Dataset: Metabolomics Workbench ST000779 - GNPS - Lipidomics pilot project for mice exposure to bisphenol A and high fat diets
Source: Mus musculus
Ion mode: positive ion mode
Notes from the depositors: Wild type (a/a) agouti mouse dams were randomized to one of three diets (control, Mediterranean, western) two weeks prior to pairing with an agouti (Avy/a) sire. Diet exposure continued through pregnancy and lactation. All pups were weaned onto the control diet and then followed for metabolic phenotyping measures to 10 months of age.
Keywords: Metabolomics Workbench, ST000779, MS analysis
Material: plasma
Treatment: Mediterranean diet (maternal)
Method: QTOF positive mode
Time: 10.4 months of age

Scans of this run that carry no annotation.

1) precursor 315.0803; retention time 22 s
m/z & INTENSITY \\
114.8931 & 63 \\
150.9767 & 303 \\
180.9880 & 40 \\
182.0419 & 37 \\
182.0961 & 35 \\
196.8655 & 37 \\
198.8636 & 43 \\
202.9696 & 80 \\
204.1210 & 42 \\
210.0957 & 54 \\
211.0892 & 40 \\
212.1001 & 35 \\
218.9432 & 370 \\
225.0693 & 31 \\
227.1181 & 86 \\
228.1149 & 38 \\
232.9886 & 33 \\
241.0085 & 44 \\
241.0942 & 32 \\
241.1180 & 35 \\
254.9745 & 62 \\
255.1134 & 213 \\
269.1328 & 86 \\
292.8611 & 35 \\
293.0974 & 123 \\
300.9450 & 181 \\
301.1216 & 234 \\
315.0776 & 1000 \\

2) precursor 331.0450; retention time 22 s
m/z & INTENSITY \\
112.8962 & 53 \\
114.8929 & 103 \\
150.9767 & 121 \\
166.9496 & 481 \\
181.0661 & 48 \\
183.0452 & 46 \\
199.0751 & 46 \\
207.0424 & 63 \\
218.9437 & 132 \\
225.0547 & 245 \\
227.1191 & 92 \\
232.9860 & 55 \\
243.0651 & 80 \\
251.0355 & 70 \\
255.1107 & 69 \\
269.0457 & 118 \\
272.8229 & 57 \\
283.1257 & 45 \\
287.0540 & 393 \\
293.0984 & 72 \\
297.1235 & 55 \\
300.9512 & 74 \\
301.1243 & 92 \\
305.0685 & 61 \\
314.9848 & 62 \\
315.0804 & 491 \\
315.1336 & 134 \\
331.0450 & 1000 \\

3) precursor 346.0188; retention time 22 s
m/z & INTENSITY \\
112.8981 & 66 \\
165.9674 & 98 \\
166.9512 & 279 \\
172.9874 & 60 \\
182.1132 & 82 \\
199.0740 & 83 \\
212.8405 & 75 \\
218.9427 & 75 \\
225.0549 & 261 \\
243.0668 & 175 \\
251.0321 & 64 \\
255.1085 & 75 \\
261.0747 & 78 \\
269.0435 & 157 \\
272.8263 & 58 \\
284.0162 & 63 \\
287.0572 & 506 \\
300.9366 & 74 \\
302.0285 & 482 \\
305.0657 & 111 \\
315.0813 & 392 \\
315.1314 & 75 \\
315.1591 & 59 \\
330.9589 & 139 \\
331.0460 & 860 \\
331.1465 & 111 \\
331.2067 & 92 \\
346.0198 & 1000 \\

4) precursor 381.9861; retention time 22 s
m/z & INTENSITY \\
165.9663 & 53 \\
166.9483 & 82 \\
171.0135 & 35 \\
172.9879 & 61 \\
186.0222 & 31 \\
201.9331 & 100 \\
212.8447 & 62 \\
225.0555 & 65 \\
242.0158 & 36 \\
243.0628 & 36 \\
255.1131 & 55 \\
269.0477 & 57 \\
284.0103 & 78 \\
284.1307 & 45 \\
285.9972 & 81 \\
287.0564 & 210 \\
287.1692 & 52 \\
300.0133 & 47 \\
301.1251 & 33 \\
302.0284 & 336 \\
315.0801 & 204 \\
330.9565 & 35 \\
331.0294 & 45 \\
331.0499 & 358 \\
346.0191 & 1000 \\
346.1256 & 64 \\
346.1663 & 43 \\
381.9913 & 157 \\

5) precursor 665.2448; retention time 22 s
m/z & INTENSITY \\
156.0403 & 74 \\
201.9350 & 140 \\
220.9406 & 77 \\
222.9856 & 149 \\
243.0674 & 96 \\
270.8307 & 89 \\
287.0565 & 112 \\
300.9441 & 101 \\
302.0268 & 420 \\
305.0583 & 90 \\
316.9174 & 92 \\
318.9172 & 80 \\
320.9158 & 84 \\
326.9757 & 137 \\
330.9580 & 90 \\
331.0473 & 392 \\
331.0916 & 77 \\
346.0197 & 1000 \\
381.9821 & 92 \\
466.7853 & 77 \\
468.7653 & 97 \\
484.9332 & 104 \\
484.9748 & 94 \\
506.9629 & 106 \\
566.9726 & 85 \\
567.0993 & 149 \\
647.2119 & 160 \\
665.2484 & 340 \\

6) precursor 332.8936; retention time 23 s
m/z & INTENSITY \\
136.9400 & 955 \\
202.9684 & 64 \\
218.9427 & 20 \\
234.9172 & 1000 \\
284.9733 & 42 \\
332.8944 & 156 \\

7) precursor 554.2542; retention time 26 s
m/z & INTENSITY \\
163.9759 & 31 \\
176.8756 & 32 \\
194.0016 & 26 \\
218.9428 & 203 \\
220.9414 & 164 \\
234.9171 & 104 \\
236.9147 & 168 \\
300.9449 & 115 \\
302.9443 & 59 \\
316.9217 & 301 \\
318.9190 & 382 \\
332.8942 & 46 \\
334.8914 & 105 \\
366.0210 & 38 \\
398.9225 & 150 \\
400.9181 & 75 \\
411.2323 & 37 \\
414.8960 & 32 \\
416.8944 & 35 \\
429.2382 & 51 \\
463.2643 & 31 \\
496.8984 & 130 \\
498.8954 & 242 \\
499.2287 & 42 \\
500.2239 & 35 \\
518.2284 & 77 \\
536.2438 & 122 \\
554.2543 & 1000 \\

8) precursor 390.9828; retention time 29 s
m/z & INTENSITY \\
112.8952 & 32 \\
145.0998 & 42 \\
147.1164 & 30 \\
159.1168 & 31 \\
199.1465 & 33 \\
207.0454 & 45 \\
213.1634 & 58 \\
225.0541 & 98 \\
227.1780 & 29 \\
239.1793 & 32 \\
243.0640 & 52 \\
251.0329 & 42 \\
269.0434 & 102 \\
287.0554 & 254 \\
292.8753 & 126 \\
309.2581 & 105 \\
319.2440 & 57 \\
331.0451 & 991 \\
335.2382 & 32 \\
337.2528 & 89 \\
353.2473 & 60 \\
355.0105 & 31 \\
355.2632 & 1000 \\
371.2592 & 36 \\
373.2734 & 473 \\
389.1514 & 69 \\
389.2664 & 72 \\
390.9827 & 527 \\

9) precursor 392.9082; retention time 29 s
m/z & INTENSITY \\
136.9388 & 143 \\
149.0231 & 63 \\
199.1484 & 48 \\
212.8399 & 102 \\
213.1658 & 57 \\
225.0568 & 122 \\
243.0654 & 167 \\
247.1681 & 46 \\
269.0449 & 109 \\
287.0560 & 331 \\
292.8739 & 69 \\
294.8705 & 135 \\
294.9304 & 350 \\
309.2560 & 132 \\
331.0448 & 1000 \\
333.0432 & 62 \\
337.2545 & 105 \\
346.9577 & 55 \\
355.2635 & 775 \\
357.2621 & 54 \\
373.2737 & 454 \\
389.2647 & 70 \\
390.9830 & 578 \\
391.1150 & 54 \\
391.1813 & 82 \\
391.1963 & 52 \\
391.2844 & 335 \\
392.9079 & 444 \\

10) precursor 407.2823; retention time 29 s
m/z & INTENSITY \\
212.8439 & 159 \\
245.1523 & 99 \\
269.0423 & 149 \\
287.0553 & 284 \\
294.8738 & 156 \\
294.9296 & 462 \\
305.0670 & 114 \\
308.8493 & 86 \\
309.2616 & 169 \\
331.0441 & 1000 \\
333.0435 & 97 \\
346.9576 & 127 \\
353.2484 & 293 \\
355.2637 & 794 \\
356.2626 & 146 \\
357.2670 & 143 \\
371.2578 & 229 \\
373.2749 & 510 \\
375.2985 & 114 \\
389.2667 & 276 \\
390.9825 & 628 \\
391.1449 & 147 \\
391.2846 & 347 \\
392.9086 & 775 \\
392.9784 & 434 \\
393.1294 & 94 \\
393.1916 & 278 \\
407.2836 & 445 \\

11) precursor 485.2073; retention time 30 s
m/z & INTENSITY \\
355.2635 & 28 \\
431.2755 & 137 \\
446.9092 & 24 \\
447.2510 & 1000 \\
485.2074 & 747 \\

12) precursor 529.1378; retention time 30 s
m/z & INTENSITY \\
234.9183 & 70 \\
316.9215 & 53 \\
332.8936 & 79 \\
355.2624 & 25 \\
430.9377 & 48 \\
431.1580 & 21 \\
431.2772 & 70 \\
447.2511 & 657 \\
453.2574 & 81 \\
469.1887 & 31 \\
469.2319 & 854 \\
484.9806 & 20 \\
485.2055 & 1000 \\
485.2650 & 28 \\
513.1452 & 125 \\
513.2060 & 31 \\
513.2425 & 38 \\
513.3018 & 25 \\
529.1346 & 716 \\

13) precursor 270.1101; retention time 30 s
m/z & INTENSITY \\
79.0555 & 42 \\
137.0911 & 18 \\
140.0714 & 219 \\
212.8469 & 68 \\
228.0955 & 47 \\
270.1086 & 1000 \\

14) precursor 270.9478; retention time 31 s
m/z & INTENSITY \\
59.0657 & 46 \\
112.8954 & 112 \\
141.0777 & 31 \\
145.0985 & 64 \\
149.0569 & 64 \\
159.1123 & 50 \\
175.1525 & 70 \\
193.1736 & 73 \\
198.1249 & 19 \\
212.8367 & 19 \\
228.1264 & 20 \\
228.1658 & 40 \\
235.1648 & 41 \\
270.9469 & 1000 \\

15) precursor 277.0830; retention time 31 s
m/z & INTENSITY \\
88.0201 & 20 \\
112.8961 & 15 \\
135.1172 & 5 \\
151.1116 & 11 \\
157.0488 & 6 \\
157.1018 & 6 \\
163.0769 & 6 \\
184.1092 & 6 \\
185.1346 & 6 \\
212.8446 & 13 \\
269.2654 & 15 \\
270.1123 & 177 \\
270.2130 & 15 \\
270.9229 & 8 \\
270.9487 & 205 \\
271.0460 & 27 \\
271.0739 & 8 \\
271.1153 & 77 \\
271.1436 & 44 \\
271.1653 & 8 \\
271.1906 & 62 \\
271.2585 & 11 \\
277.0831 & 1000 \\

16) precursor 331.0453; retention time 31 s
m/z & INTENSITY \\
56.9690 & 30 \\
124.0068 & 12 \\
126.0224 & 14 \\
138.0237 & 14 \\
172.0281 & 15 \\
179.0486 & 17 \\
181.0648 & 63 \\
182.0120 & 19 \\
183.0439 & 22 \\
195.0445 & 22 \\
199.0770 & 26 \\
207.0438 & 92 \\
213.0556 & 18 \\
223.0397 & 12 \\
225.0550 & 189 \\
227.0366 & 15 \\
232.9934 & 15 \\
243.0660 & 102 \\
251.0344 & 75 \\
261.0756 & 22 \\
269.0447 & 215 \\
270.1096 & 25 \\
270.9487 & 126 \\
271.0214 & 12 \\
277.0844 & 236 \\
287.0555 & 450 \\
305.0649 & 52 \\
331.0460 & 1000 \\

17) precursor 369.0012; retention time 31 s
m/z & INTENSITY \\
142.0999 & 12 \\
197.0611 & 14 \\
225.0538 & 42 \\
243.0657 & 36 \\
269.0465 & 33 \\
270.1133 & 13 \\
270.9483 & 154 \\
279.0045 & 19 \\
281.0220 & 17 \\
287.0566 & 99 \\
297.0129 & 13 \\
303.0326 & 85 \\
305.0731 & 14 \\
307.0015 & 27 \\
308.9759 & 13 \\
311.2056 & 25 \\
322.9919 & 12 \\
325.0100 & 30 \\
329.2103 & 70 \\
331.0467 & 202 \\
331.1592 & 18 \\
347.0229 & 216 \\
347.1197 & 16 \\
347.1382 & 19 \\
347.1779 & 23 \\
347.2223 & 184 \\
352.2513 & 14 \\
369.0013 & 1000 \\

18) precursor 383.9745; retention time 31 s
m/z & INTENSITY \\
243.0659 & 21 \\
265.9492 & 37 \\
270.9484 & 66 \\
280.9625 & 24 \\
287.0018 & 22 \\
287.0569 & 61 \\
293.9846 & 42 \\
303.0352 & 39 \\
306.9988 & 27 \\
325.0120 & 40 \\
329.2096 & 24 \\
331.0439 & 86 \\
337.9723 & 49 \\
339.9774 & 40 \\
346.0201 & 42 \\
347.0248 & 114 \\
347.2257 & 79 \\
369.0017 & 841 \\
369.1276 & 24 \\
369.1595 & 31 \\
369.2145 & 20 \\
383.9765 & 1000 \\

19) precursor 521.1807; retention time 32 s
m/z & INTENSITY \\
355.2632 & 57 \\
373.2746 & 29 \\
453.1681 & 1000 \\
469.1626 & 184 \\
469.2298 & 200 \\
521.1843 & 62 \\

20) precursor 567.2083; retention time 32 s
m/z & INTENSITY \\
355.2611 & 33 \\
373.2773 & 27 \\
447.2429 & 31 \\
453.1667 & 1000 \\
469.1618 & 190 \\
469.1981 & 30 \\
469.2321 & 164 \\
469.2651 & 27 \\
469.3840 & 37 \\
485.2116 & 33 \\
507.2650 & 28 \\
521.1589 & 40 \\
521.1919 & 52 \\
521.3055 & 63 \\
567.2047 & 97 \\

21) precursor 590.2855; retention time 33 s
m/z & INTENSITY \\
184.0761 & 26 \\
346.0172 & 27 \\
355.2651 & 59 \\
373.2741 & 41 \\
447.2343 & 40 \\
453.1333 & 32 \\
453.1695 & 1000 \\
469.1632 & 148 \\
469.1797 & 24 \\
469.2315 & 294 \\
485.2070 & 159 \\
486.2166 & 21 \\
507.2357 & 23 \\
521.1815 & 133 \\
521.2575 & 48 \\
521.2798 & 46 \\
521.3090 & 27 \\
521.3277 & 30 \\
530.1271 & 62 \\
530.2623 & 33 \\
531.2116 & 205 \\
548.1144 & 28 \\
567.1102 & 144 \\
567.1627 & 73 \\
567.2040 & 242 \\
567.2886 & 42 \\
567.3854 & 24 \\
590.2866 & 764 \\

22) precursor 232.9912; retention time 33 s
m/z & INTENSITY \\
146.8736 & 30 \\
152.0632 & 18 \\
163.0732 & 18 \\
179.0843 & 10 \\
187.1263 & 469 \\
209.0658 & 42 \\
209.1187 & 92 \\
209.1333 & 57 \\
209.1503 & 31 \\
209.2015 & 240 \\
215.1113 & 21 \\
215.1289 & 53 \\
216.0976 & 74 \\
232.9907 & 1000 \\

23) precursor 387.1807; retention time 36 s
m/z & INTENSITY \\
93.0710 & 24 \\
105.0706 & 667 \\
121.0669 & 35 \\
143.0846 & 56 \\
146.0618 & 667 \\
154.0688 & 20 \\
155.0815 & 30 \\
158.0582 & 62 \\
165.0710 & 31 \\
166.0689 & 116 \\
167.0720 & 341 \\
168.0815 & 90 \\
180.0800 & 38 \\
180.0912 & 22 \\
182.0957 & 573 \\
193.0585 & 79 \\
197.1251 & 34 \\
197.1317 & 23 \\
198.1280 & 1000 \\
214.1234 & 746 \\
214.1604 & 71 \\
214.1703 & 36 \\
214.1920 & 48 \\
387.1786 & 299 \\

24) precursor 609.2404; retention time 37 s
m/z & INTENSITY \\
116.9684 & 24 \\
195.0365 & 1000 \\
415.2132 & 45 \\
514.3162 & 324 \\
609.2399 & 318 \\

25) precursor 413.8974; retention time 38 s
m/z & INTENSITY \\
203.1801 & 22 \\
215.1808 & 40 \\
221.1553 & 29 \\
229.1956 & 23 \\
247.1711 & 39 \\
275.2059 & 26 \\
321.2566 & 49 \\
339.2694 & 100 \\
357.2804 & 1000 \\
375.2895 & 54 \\
410.3294 & 155 \\

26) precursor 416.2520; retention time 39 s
m/z & INTENSITY \\
91.0564 & 43 \\
92.0589 & 21 \\
107.0861 & 34 \\
119.0867 & 1000 \\
120.0900 & 715 \\
133.0655 & 36 \\
135.0808 & 117 \\
136.0845 & 74 \\
281.1393 & 27 \\
282.1435 & 46 \\
296.1201 & 24 \\
357.2796 & 166 \\
398.2051 & 28 \\
410.3284 & 33 \\
414.2172 & 42 \\

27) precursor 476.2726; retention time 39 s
m/z & INTENSITY \\
59.0650 & 74 \\
282.1443 & 26 \\
357.2772 & 38 \\
416.2127 & 1000 \\
416.2959 & 21 \\
417.2185 & 860 \\
417.2649 & 25 \\
417.2900 & 34 \\
459.2163 & 24 \\
476.2772 & 230 \\

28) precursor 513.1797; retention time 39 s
m/z & INTENSITY \\
185.0082 & 63 \\
203.0258 & 26 \\
233.0521 & 48 \\
277.0758 & 27 \\
281.1405 & 24 \\
296.1170 & 23 \\
297.1276 & 41 \\
357.2744 & 25 \\
379.0981 & 78 \\
415.2268 & 35 \\
415.9055 & 20 \\
416.2158 & 874 \\
416.2881 & 27 \\
417.2190 & 974 \\
437.1851 & 36 \\
453.1596 & 231 \\
453.2407 & 67 \\
459.2388 & 25 \\
471.1632 & 62 \\
476.1582 & 25 \\
476.2356 & 37 \\
476.2779 & 370 \\
513.1755 & 1000 \\

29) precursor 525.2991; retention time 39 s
m/z & INTENSITY \\
111.0930 & 163 \\
185.0120 & 41 \\
251.0604 & 72 \\
259.0676 & 33 \\
277.0720 & 30 \\
295.0886 & 46 \\
307.0912 & 27 \\
357.2758 & 22 \\
379.1072 & 36 \\
393.0117 & 20 \\
398.2152 & 23 \\
415.2038 & 39 \\
416.2169 & 497 \\
417.2176 & 579 \\
417.3026 & 26 \\
453.1066 & 22 \\
453.1586 & 229 \\
453.2364 & 66 \\
471.1676 & 225 \\
476.1448 & 47 \\
476.2747 & 175 \\
476.3183 & 28 \\
476.3506 & 28 \\
476.3922 & 22 \\
513.1786 & 1000 \\
513.2637 & 72 \\
513.2867 & 72 \\
525.2969 & 72 \\

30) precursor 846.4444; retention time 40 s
m/z & INTENSITY \\
119.0863 & 34 \\
281.1391 & 60 \\
415.2121 & 1000 \\
432.2384 & 659 \\
437.1940 & 158 \\
846.4424 & 254 \\
